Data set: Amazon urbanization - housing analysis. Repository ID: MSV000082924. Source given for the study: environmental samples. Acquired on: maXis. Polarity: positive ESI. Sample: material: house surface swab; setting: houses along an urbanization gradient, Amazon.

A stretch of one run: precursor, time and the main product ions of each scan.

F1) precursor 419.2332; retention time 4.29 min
high (above 33% of base peak): 171.1037	213.1137	227.1287	231.1233	245.1384	383.2046	401.2175 | mid (8-33%): 191.0692	228.1313	402.2181

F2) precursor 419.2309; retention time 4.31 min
high (above 33% of base peak): 213.1109	227.1278	231.1239	245.1392	286.1295	401.2166 | mid (8-33%): 125.0953	214.1129	246.1421	383.2091

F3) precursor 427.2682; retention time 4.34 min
high (above 33% of base peak): 93.0711	99.0432	107.0846	117.0924	149.0942	175.1369	191.1059	411.2373	427.2632 | mid (8-33%): 409.2290

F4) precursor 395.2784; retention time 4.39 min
high (above 33% of base peak): 99.0448	125.0944	143.1078	153.0905	183.0996	183.1380	211.1326	377.2676	393.2226	395.2733

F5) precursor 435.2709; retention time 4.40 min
high (above 33% of base peak): 435.2712 | mid (8-33%): 401.2189	433.2537 | low (below 8%): 213.1129	227.1270	245.1403	335.1847	417.2572	418.2592	433.2202

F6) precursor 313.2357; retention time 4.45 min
high (above 33% of base peak): 195.1390	259.2022	277.2155	295.2276	313.2328 | mid (8-33%): 105.0707	107.0863	133.1011	139.1096	277.1829

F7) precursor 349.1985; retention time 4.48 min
high (above 33% of base peak): 349.1970 | mid (8-33%): 127.0726	185.1126	211.1333	237.1061	267.1636	293.2062	295.2223	331.1907	347.1849

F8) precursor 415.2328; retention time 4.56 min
high (above 33% of base peak): 125.0956	415.2340 | mid (8-33%): 97.1019	126.0982	143.1082	171.1026	227.1298 | low (below 8%): 107.0864	189.1091	399.2317

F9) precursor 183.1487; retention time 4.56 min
high (above 33% of base peak): 156.1376	183.1519 | mid (8-33%): 123.0776	124.0699	125.0640	127.1110	138.1315	157.1391	165.0922	165.1344

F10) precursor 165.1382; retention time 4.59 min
high (above 33% of base peak): 84.9370	107.0918	111.1186	112.1192	124.0880	138.0528	138.1263	165.1421 | mid (8-33%): 123.0820	125.0706

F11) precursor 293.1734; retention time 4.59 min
high (above 33% of base peak): 123.0801	274.1904	275.2036	293.1718 | mid (8-33%): 85.1038	99.0443	109.0988	147.1151	151.0743	277.1787

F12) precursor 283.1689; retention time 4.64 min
high (above 33% of base peak): 107.0484	283.1682 | mid (8-33%): 95.0857	147.1004	155.1044	189.1271	200.0417	249.1808	265.1791	267.2003

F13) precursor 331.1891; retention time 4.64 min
high (above 33% of base peak): 203.1072	212.1314	331.1886 | mid (8-33%): 93.0692	165.1293	236.0991	275.2013	295.2210	311.2211	329.2301

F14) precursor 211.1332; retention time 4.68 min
high (above 33% of base peak): 99.0444	109.0989	123.0842	129.0762	135.1198	175.1107	175.1461	193.1237	195.1360	211.1295

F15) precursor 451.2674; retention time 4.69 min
high (above 33% of base peak): 373.2579	449.2520	451.2684 | mid (8-33%): 127.0765	165.0914	167.0817	183.1004	227.1331	309.1694	415.2380

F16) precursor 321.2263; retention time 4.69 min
high (above 33% of base peak): 95.0862	107.0836	113.1011	133.1017	145.0482	146.0527	163.0592	207.1026	213.1608	319.1937

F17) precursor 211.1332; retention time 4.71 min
high (above 33% of base peak): 193.1226	211.1350 | mid (8-33%): 109.1001	119.0838	125.0595	151.1134	171.1056	175.1121	175.1494	193.1605

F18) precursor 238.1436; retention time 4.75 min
high (above 33% of base peak): 178.1225	238.1447 | mid (8-33%): 149.0580	179.1234 | low (below 8%): 109.0648	119.0861	127.1176	137.0969	179.0920	223.1198

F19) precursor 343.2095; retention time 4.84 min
high (above 33% of base peak): 343.2090 | mid (8-33%): 170.1168	172.1354	267.1995	296.2295	298.2422 | low (below 8%): 109.1009	189.1265	240.2338	325.2012

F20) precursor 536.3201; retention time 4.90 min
high (above 33% of base peak): 519.2899	536.3208 | mid (8-33%): 125.0009	169.0264	184.0710	520.2964	533.3009	534.2900	534.3049	534.3229

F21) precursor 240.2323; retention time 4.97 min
high (above 33% of base peak): 240.2328 | low (below 8%): 125.0972	170.1899	181.1587	205.1595	221.1147	221.1631	223.1168	223.1686	227.1107

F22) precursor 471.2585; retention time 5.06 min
high (above 33% of base peak): 227.1282	283.1536	453.2480 | mid (8-33%): 101.0627	163.1110	171.1002	209.1181	228.1320	245.1385	469.2829

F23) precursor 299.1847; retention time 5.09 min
high (above 33% of base peak): 299.1828 | mid (8-33%): 85.0745	95.0849	125.0958	162.0550	167.1008	183.1038	257.2517	280.2353	284.0488

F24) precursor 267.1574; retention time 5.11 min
high (above 33% of base peak): 267.1573 | mid (8-33%): 99.0809	192.0714	193.1115	209.1538	233.1900	249.1457	249.1834	251.1639	251.1985

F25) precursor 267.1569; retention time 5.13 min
high (above 33% of base peak): 267.1574 | mid (8-33%): 96.0812	109.1008	123.0827	133.1015	170.1302	191.1068	231.1369	248.1343	249.1489

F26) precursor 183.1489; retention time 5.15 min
high (above 33% of base peak): 156.1378	183.1485 | mid (8-33%): 94.0711	95.0493	97.0639	119.0854	125.9882	137.0951	157.1403	165.1324

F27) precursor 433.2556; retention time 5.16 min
high (above 33% of base peak): 431.2597	433.2555 | mid (8-33%): 191.1067 | low (below 8%): 112.0841	125.0950	149.0949	183.1003	247.1364	288.2018	415.2641

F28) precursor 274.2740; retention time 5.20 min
high (above 33% of base peak): 274.2730 | mid (8-33%): 109.1050	111.1214	125.0949	203.1796	204.1825	211.2069	221.1899	239.1988	272.2529

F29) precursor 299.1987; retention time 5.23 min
high (above 33% of base peak): 145.1007	299.1990 | mid (8-33%): 95.0859	111.1201	121.1019	147.1169	187.0461	262.2243	279.1911	280.2025

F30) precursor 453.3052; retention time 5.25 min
high (above 33% of base peak): 171.1375 | mid (8-33%): 133.0880	153.0875	155.1076	163.0383	193.1214	221.1136	294.2129	295.1892	417.2910

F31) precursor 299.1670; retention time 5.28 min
high (above 33% of base peak): 240.2320	299.1665 | mid (8-33%): 91.0530	159.0097 | low (below 8%): 97.1001	183.1751	245.2042	263.1623	279.1941	281.2212

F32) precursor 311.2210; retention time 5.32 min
high (above 33% of base peak): 95.0859	105.0716	125.0930	137.0976	153.0924	275.2011	277.2143	291.1935	293.2090	311.2171

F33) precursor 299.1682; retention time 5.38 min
high (above 33% of base peak): 91.0541	212.2364	299.1710 | mid (8-33%): 105.0676	130.0864	159.0094	185.0263	279.1937	279.2371	285.0114

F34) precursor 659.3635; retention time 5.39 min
high (above 33% of base peak): 200.2374	227.1291	415.2297	453.2475	471.2601	605.3364	623.3405 | mid (8-33%): 125.0943	201.2400	624.3475

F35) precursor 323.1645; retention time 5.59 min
high (above 33% of base peak): 323.1629 | mid (8-33%): 107.0493	147.0800	151.0754	151.1140	161.0593	169.0841	176.0825	177.0871	188.0807

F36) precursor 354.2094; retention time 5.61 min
high (above 33% of base peak): 313.1835	331.1932 | mid (8-33%): 91.0542	314.1850	332.1948 | low (below 8%): 105.0681	159.0113	171.0120	185.0250	295.1721

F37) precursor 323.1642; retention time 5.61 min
high (above 33% of base peak): 176.0813	323.1647 | mid (8-33%): 107.0485	133.0641	151.0729	185.0971	209.1569	287.2068	289.1846	307.1840

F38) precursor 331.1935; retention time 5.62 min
high (above 33% of base peak): 313.1820	331.1934 | mid (8-33%): 91.0541	159.0110	199.0379	286.2020	313.2422	314.1896	315.1987	329.2423

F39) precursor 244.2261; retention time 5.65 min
high (above 33% of base peak): 226.2520	227.2001	244.2245 | mid (8-33%): 91.0573	93.0709	143.1121	153.0942	207.1383	209.1127	230.1071

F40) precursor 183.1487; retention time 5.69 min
high (above 33% of base peak): 156.1386	183.1491 | mid (8-33%): 85.1018	97.0651	101.0825	105.0339	105.0666	123.0811	155.1030	165.0888

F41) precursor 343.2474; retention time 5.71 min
high (above 33% of base peak): 125.0950	133.1002	325.2036	343.2500 | mid (8-33%): 135.1172	169.0848	169.1202	209.1183	327.1944	327.2559

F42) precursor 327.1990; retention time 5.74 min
high (above 33% of base peak): 327.1990 | mid (8-33%): 91.0527	109.0613	159.0104	185.0285	212.2362	213.0636	268.2642	285.2761	291.1940

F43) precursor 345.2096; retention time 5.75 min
high (above 33% of base peak): 91.0540	327.1975	345.2094 | mid (8-33%): 95.0848	121.0654	121.1026	155.1064	254.2457	329.2040	343.2334

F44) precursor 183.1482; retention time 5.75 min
high (above 33% of base peak): 156.1389	183.1503 | mid (8-33%): 95.0514	123.0408	135.1113	136.1114	137.1018	137.1329	157.1373	165.0992

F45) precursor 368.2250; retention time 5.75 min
high (above 33% of base peak): 327.1977	328.2003	345.2087 | mid (8-33%): 91.0547	105.0707	171.0092	199.0417	346.2101 | low (below 8%): 213.0580	309.1862

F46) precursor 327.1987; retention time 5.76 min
high (above 33% of base peak): 268.2634	327.1964 | mid (8-33%): 91.0538	92.0572	105.0690	145.1059	159.0100	171.0137	171.1011	235.2065

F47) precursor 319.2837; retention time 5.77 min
high (above 33% of base peak): 89.0597	151.0972	317.2119 | mid (8-33%): 95.0853	159.1184	191.1081	215.1435	229.1581	299.2620	319.2815

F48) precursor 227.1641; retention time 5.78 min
high (above 33% of base peak): 127.0770	127.1128	171.1011	191.1449	209.1539	210.1587	227.1615 | mid (8-33%): 125.0947	149.1085	153.0903

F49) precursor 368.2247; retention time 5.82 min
high (above 33% of base peak): 327.1988	345.2090 | mid (8-33%): 91.0552	159.0089	309.1896	328.2021	329.1978	346.2122	347.2071 | low (below 8%): 171.0117

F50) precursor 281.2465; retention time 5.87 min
high (above 33% of base peak): 97.0972	99.0422	109.1005	130.0458	137.1019	139.0729	262.1808	263.1579	263.2294	265.2454

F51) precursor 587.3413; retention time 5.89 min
high (above 33% of base peak): 171.1021	227.1271	228.2682	399.2373	415.2307	569.3314 | mid (8-33%): 125.0959	199.1648	397.2169	585.4218

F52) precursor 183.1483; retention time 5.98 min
high (above 33% of base peak): 156.1380	183.1489 | mid (8-33%): 105.0320	109.0634	125.0599	137.0943	157.1415	165.0908	170.0574	175.0846

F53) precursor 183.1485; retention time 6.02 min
high (above 33% of base peak): 156.1383	183.1495 | mid (8-33%): 81.0684	95.0492	97.0639	127.0750	138.0971	144.0018	155.0982	165.0901

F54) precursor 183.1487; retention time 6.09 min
high (above 33% of base peak): 156.1367	183.1486 | mid (8-33%): 91.0528	100.0757	105.0346	123.0796	131.0839	160.0843	169.0918	170.1196

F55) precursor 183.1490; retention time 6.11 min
high (above 33% of base peak): 105.0320	156.1381	157.1416	183.1484 | mid (8-33%): 85.0303	106.0462	112.1262	136.1044	138.1344	165.0939

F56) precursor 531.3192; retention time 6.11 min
high (above 33% of base peak): 451.3632	452.3657 | mid (8-33%): 89.0612	133.0849	177.1135	257.2458	283.1776	453.3704 | low (below 8%): 125.0963	221.1357

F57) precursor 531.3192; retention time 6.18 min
high (above 33% of base peak): 451.3633 | mid (8-33%): 89.0606	133.0848	177.1107	283.1739	452.3641	511.3814 | low (below 8%): 213.1064	301.2713	531.3215

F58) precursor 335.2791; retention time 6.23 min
high (above 33% of base peak): 89.0594	195.1236	335.2782 | mid (8-33%): 93.0710	107.0835	133.0849	145.1204	151.0985	177.1118	229.2113

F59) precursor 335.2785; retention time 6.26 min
high (above 33% of base peak): 133.0854	177.1118	195.1248	335.2809 | mid (8-33%): 89.0607	149.1401	169.1305	177.1274	255.9421	299.1747

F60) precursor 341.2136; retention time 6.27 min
high (above 33% of base peak): 91.0542	341.2153 | mid (8-33%): 95.0878	109.0987	121.1026	159.1174	171.0112	185.0287	199.0433	323.2565

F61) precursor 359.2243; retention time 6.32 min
high (above 33% of base peak): 195.1345	341.2145	342.2179	357.2600	359.2229 | mid (8-33%): 133.0958	171.0122	191.0587	319.2309	342.3170

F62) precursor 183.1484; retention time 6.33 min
high (above 33% of base peak): 156.1387	165.0930	167.1097	183.1478 | mid (8-33%): 105.0343	141.0871	143.0895	165.1265	166.1346	167.1467

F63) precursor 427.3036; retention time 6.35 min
high (above 33% of base peak): 109.1007	121.0662	133.0855	236.1248	315.1802	427.3080 | mid (8-33%): 165.0923	227.1316	254.1338	316.1800

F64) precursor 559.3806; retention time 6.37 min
high (above 33% of base peak): 133.0852	557.3585	559.3813 | mid (8-33%): 177.1112	221.1445	227.1292	245.1378	272.2358	277.2133	541.3740

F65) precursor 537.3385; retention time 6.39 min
high (above 33% of base peak): 537.3376 | mid (8-33%): 133.0900	227.1260	275.2007	307.2622	519.3281 | low (below 8%): 105.0739	151.0765	297.2445	368.2013

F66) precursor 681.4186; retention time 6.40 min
high (above 33% of base peak): 341.2134	359.2239 | mid (8-33%): 91.0534	184.0722	213.0559	323.2055	342.2171	360.2272	681.4122 | low (below 8%): 605.4236

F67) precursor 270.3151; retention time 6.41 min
high (above 33% of base peak): 270.3158 | mid (8-33%): 121.0998	139.1129	251.1989	253.2105 | low (below 8%): 217.1933	223.2075	235.2030	251.2381	254.2150

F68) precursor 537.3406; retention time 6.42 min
high (above 33% of base peak): 537.3386 | mid (8-33%): 171.1009	245.1368	293.2167	297.2413	349.2391	485.3276	519.3313	520.3344	521.3142

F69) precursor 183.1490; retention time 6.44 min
high (above 33% of base peak): 156.1392	183.1501 | mid (8-33%): 105.0320	123.0840	125.0593	125.0993	142.0972	155.0652	165.0550	165.0907

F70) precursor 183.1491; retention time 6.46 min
high (above 33% of base peak): 156.1386	183.1471 | mid (8-33%): 105.0340	109.1028	123.0857	125.0659	137.1292	141.9597	143.0823	166.1166

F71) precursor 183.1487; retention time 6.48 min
high (above 33% of base peak): 105.0320	156.1392	167.1071	183.1480 | mid (8-33%): 109.1008	119.0831	125.0651	141.9585	143.1109	166.0935

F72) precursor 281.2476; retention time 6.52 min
high (above 33% of base peak): 97.1011	133.1030	139.1493	149.0215	150.0249	151.1118	193.1593	245.2278	263.2366	281.2439

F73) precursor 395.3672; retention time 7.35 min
high (above 33% of base peak): 377.3259	395.3676 | mid (8-33%): 89.0596	133.0860	145.1017	159.1175	173.1356	195.1217	378.3274 | low (below 8%): 95.0845

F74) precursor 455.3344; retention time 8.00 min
high (above 33% of base peak): 455.3344 | low (below 8%): 95.0880	109.0988	133.0871	171.0780	187.1471	263.1776	437.3403	438.3371	453.3301

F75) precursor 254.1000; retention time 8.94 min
high (above 33% of base peak): 172.0969	254.0992 | mid (8-33%): 87.0435	173.0990	194.0811 | low (below 8%): 88.0479	123.1129	186.1144	208.1460	221.1139

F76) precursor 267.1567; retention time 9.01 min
high (above 33% of base peak): 267.1568 | mid (8-33%): 172.0978	186.1116	209.1179 | low (below 8%): 87.0436	99.0443	101.0627	125.0638	249.1445	251.1971

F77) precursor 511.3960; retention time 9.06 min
high (above 33% of base peak): 511.3983 | mid (8-33%): 267.1592	508.5757	509.5811 | low (below 8%): 173.0990	270.3140	293.2268	397.3597	508.6176	509.3681

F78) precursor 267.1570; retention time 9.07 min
high (above 33% of base peak): 267.1565 | mid (8-33%): 172.0970	186.1119 | low (below 8%): 87.0442	105.0708	150.0935	176.9812	208.0908	209.1136	249.1500

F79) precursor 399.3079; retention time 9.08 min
high (above 33% of base peak): 399.3081 | mid (8-33%): 397.2867	397.3898 | low (below 8%): 116.9730	137.1340	148.1199	159.1142	215.1768	240.0929	289.3064

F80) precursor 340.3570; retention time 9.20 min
high (above 33% of base peak): 340.3572 | low (below 8%): 99.0423	130.1230	225.0212	242.1921	298.0688	323.1252	323.2396	324.1910	338.3498

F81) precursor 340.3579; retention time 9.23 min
high (above 33% of base peak): 340.3561 | mid (8-33%): 258.1608	338.3417 | low (below 8%): 88.0766	95.0822	128.1080	152.0826	201.0795	267.1789	338.2064

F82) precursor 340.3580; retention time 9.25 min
high (above 33% of base peak): 340.3569 | mid (8-33%): 111.0784	133.0650	153.0847	156.0655	217.1178	277.1425	299.8325	301.1394	322.3113

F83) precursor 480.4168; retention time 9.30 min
high (above 33% of base peak): 98.9844 | mid (8-33%): 113.1308	211.1092	323.2312	435.3556 | low (below 8%): 80.9737	116.9955	235.1441	324.2425	436.3614

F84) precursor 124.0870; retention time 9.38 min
high (above 33% of base peak): 124.0875 | low (below 8%): 83.0586	95.0862	97.1012	98.9376	105.9531

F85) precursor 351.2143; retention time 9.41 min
high (above 33% of base peak): 349.1928	351.2156 | mid (8-33%): 85.0617	89.0589	151.0970	205.1255	217.0779	246.1314	333.2989	335.2793

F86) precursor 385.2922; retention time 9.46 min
high (above 33% of base peak): 385.2941 | mid (8-33%): 189.1213	320.8641	383.2753	383.4011 | low (below 8%): 80.9469	109.0657	149.1332	197.1357	307.1993

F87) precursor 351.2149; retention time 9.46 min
high (above 33% of base peak): 351.2136 | mid (8-33%): 124.1298	151.0982	189.0502	195.1232	217.0769	328.0618	335.2770	349.1993	349.3234

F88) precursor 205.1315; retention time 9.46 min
high (above 33% of base peak): 205.1298 | mid (8-33%): 117.0678	130.0849	144.1047	145.9577	161.1082	165.1122	187.0954	188.1138	189.1131

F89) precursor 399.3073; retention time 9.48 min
high (above 33% of base peak): 399.3079 | low (below 8%): 173.1072	191.0070	199.0708	215.0722	341.2151	371.2142	397.2203	397.2861	397.3183

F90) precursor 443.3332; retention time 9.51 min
high (above 33% of base peak): 443.3313 | mid (8-33%): 117.0720	121.1072	265.1358 | low (below 8%): 102.9219	129.0526	264.1623	325.2840	403.2430	441.3496

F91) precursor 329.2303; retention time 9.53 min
high (above 33% of base peak): 329.2309 | mid (8-33%): 263.8974 | low (below 8%): 85.0727	181.1179	225.0125	256.1971	261.1209	265.8938	310.1260	327.2572

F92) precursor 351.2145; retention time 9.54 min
high (above 33% of base peak): 335.2810	349.1939	351.2134 | mid (8-33%): 151.8107	177.1115	233.0755 | low (below 8%): 163.9129	249.1471	293.2628	349.2451

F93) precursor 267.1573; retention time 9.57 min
high (above 33% of base peak): 186.1122	267.1566 | mid (8-33%): 87.0446	172.0967 | low (below 8%): 101.0590	124.0876	172.1277	194.0965	241.1293	249.1439

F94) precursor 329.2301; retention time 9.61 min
high (above 33% of base peak): 329.2295 | mid (8-33%): 91.0511	147.1032	293.1779	294.2102	312.1635	327.1801 | low (below 8%): 245.0814	253.1832	283.1750

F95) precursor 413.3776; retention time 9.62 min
high (above 33% of base peak): 147.1186	161.1343	395.3680	398.2369	411.3559	413.3797 | mid (8-33%): 123.1152	177.1390	310.2068	396.3714

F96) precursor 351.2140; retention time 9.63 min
high (above 33% of base peak): 351.2157 | mid (8-33%): 208.1033	233.0940	333.2005	335.2782	349.1983 | low (below 8%): 90.9791	172.0913	216.9627	273.1460

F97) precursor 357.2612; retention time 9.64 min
high (above 33% of base peak): 357.2617 | mid (8-33%): 355.2802 | low (below 8%): 183.1141	190.0493	205.0488	253.0378	338.3359	355.2132	355.2392	355.3245

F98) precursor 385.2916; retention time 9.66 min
high (above 33% of base peak): 385.2911 | mid (8-33%): 91.0549	130.1594	167.1048	239.1607	343.1419	344.0964	383.2489	383.2733	383.3183

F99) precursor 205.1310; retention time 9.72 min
high (above 33% of base peak): 95.0493	101.0589	205.1316 | mid (8-33%): 130.0846	141.0850	147.0936	148.0934	161.1126	164.1218	177.1005

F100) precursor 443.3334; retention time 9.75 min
high (above 33% of base peak): 443.3346 | mid (8-33%): 325.0728	441.3214 | low (below 8%): 133.0926	137.0969	175.1088	254.0983	255.2150	257.2198	332.1144
